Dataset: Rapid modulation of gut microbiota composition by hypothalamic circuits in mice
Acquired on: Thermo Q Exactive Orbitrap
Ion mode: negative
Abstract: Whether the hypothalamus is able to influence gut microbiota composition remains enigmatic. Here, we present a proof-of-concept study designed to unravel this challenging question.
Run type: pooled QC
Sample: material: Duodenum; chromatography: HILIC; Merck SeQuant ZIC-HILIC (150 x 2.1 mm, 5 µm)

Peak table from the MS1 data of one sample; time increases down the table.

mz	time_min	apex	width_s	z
275.0075	15.07	5.0e4	13	-
126.9063	15.07	3.9e4	45	-
188.9825	15.07	3.2e4	19	-
390.8702	15.07	2.7e4	32	-
303.0835	15.07	2.6e4	42	-
129.9376	15.07	2.6e4	22	-
451.2694	15.07	2.0e4	22	-
90.9805	15.12	3.0e5	19	-
181.9386	15.12	2.0e5	29	-
130.0634	15.12	8.9e4	32	-
229.9375	15.12	8.5e4	45	-
348.0139	15.12	8.0e4	22	-
246.9877	15.12	7.2e4	54	-
186.9302	15.12	7.0e4	29	-
154.9199	15.12	6.0e4	39	-
264.8723	15.12	3.2e4	19	-
186.9344	15.12	3.2e4	48	-
178.8441	15.12	2.8e4	45	-
292.1665	15.17	2.1e5	13	-
175.0257	15.17	2.1e5	74	-
267.9524	15.17	5.4e4	32	-
220.9627	15.17	4.7e4	70	-
140.9817	15.17	3.8e4	42	-
218.0418	15.17	3.8e4	16	-
666.1637	15.17	3.1e4	158	-
145.0882	15.17	3.1e4	23	-
191.9295	15.17	2.8e4	13	-
68.9958	15.23	5.5e5	19	-
136.8643	15.23	1.7e5	84	-
286.1881	15.23	1.7e5	35	-
221.9031	15.23	4.5e4	52	-
236.0052	15.23	3.5e4	61	-
194.1042	15.23	3.4e4	38	-
178.0521	15.23	3.4e4	29	-
327.0945	15.23	3.0e4	26	-
248.9219	15.28	1.7e5	48	-
155.0474	15.28	1.7e5	122	-
192.0344	15.28	7.0e4	93	-
254.0153	15.28	6.4e4	71	-
102.0206	15.28	5.7e4	183	-
132.8691	15.33	6.4e5	80	-
324.1678	15.33	1.5e5	13	-
84.9437	15.33	5.1e4	106	-
112.0417	15.33	4.4e4	109	-
110.0261	15.33	3.9e4	23	-
254.9169	15.33	3.0e4	19	-
280.0360	15.33	2.8e4	19	-
134.8664	15.39	3.6e5	80	-
380.1213	15.39	1.9e5	13	-
180.9739	15.39	1.4e5	58	-
317.1256	15.39	1.4e5	13	-
148.0450	15.39	1.3e5	87	-
130.9585	15.39	1.2e5	64	-
329.2196	15.39	9.7e4	19	-
159.0786	15.39	5.1e4	55	-
116.0729	15.39	3.6e4	32	-
139.0161	15.39	2.8e4	19	-
157.0517	15.39	2.3e4	23	-
90.9936	15.44	1.4e5	32	-
112.9910	15.44	6.6e4	29	-
136.0527	15.44	4.5e4	19	-
116.9085	15.44	4.5e4	87	-
244.9855	15.44	3.8e4	55	-
237.9503	15.49	5.1e4	71	-
258.1820	15.55	3.9e5	16	-
228.9991	15.55	1.7e5	29	-
315.2040	15.55	1.2e5	13	-
354.1782	15.60	8.6e4	16	-
180.9006	15.66	5.9e4	71	-
146.9245	15.66	4.0e4	51	-
156.0062	15.66	3.0e4	19	-
162.8402	15.71	7.0e5	55	-
104.9551	15.71	4.7e4	36	-
139.0049	15.71	4.0e4	186	-
172.8688	15.71	3.7e4	29	-
312.9289	15.71	3.7e4	80	-
121.0056	15.71	3.3e4	87	-
232.9445	15.71	2.8e4	32	-
189.8588	15.76	4.2e5	58	-
381.1894	15.76	1.1e5	26	-
159.8797	15.76	6.9e4	26	-
236.9535	15.76	6.6e4	42	-
208.9741	15.76	5.8e4	489	-
197.8906	15.76	4.3e4	32	-
161.8769	15.76	3.5e4	52	-
313.9310	15.76	2.9e4	29	-
187.8618	15.82	6.5e5	29	-
253.1305	15.82	4.9e5	13	-
129.9770	15.82	4.0e5	58	-
164.8371	15.82	2.1e5	55	-
316.1264	15.82	1.7e5	13	-
214.8804	15.82	1.6e5	58	-
182.9977	15.82	1.4e5	109	-
226.9665	15.82	1.2e5	42	-
229.0062	15.82	1.1e5	219	-
191.8561	15.82	7.2e4	55	-
240.9111	15.82	7.0e4	48	-
216.8775	15.82	6.7e4	48	-
107.9951	15.82	6.6e4	289	-
162.9411	15.82	4.0e4	48	-
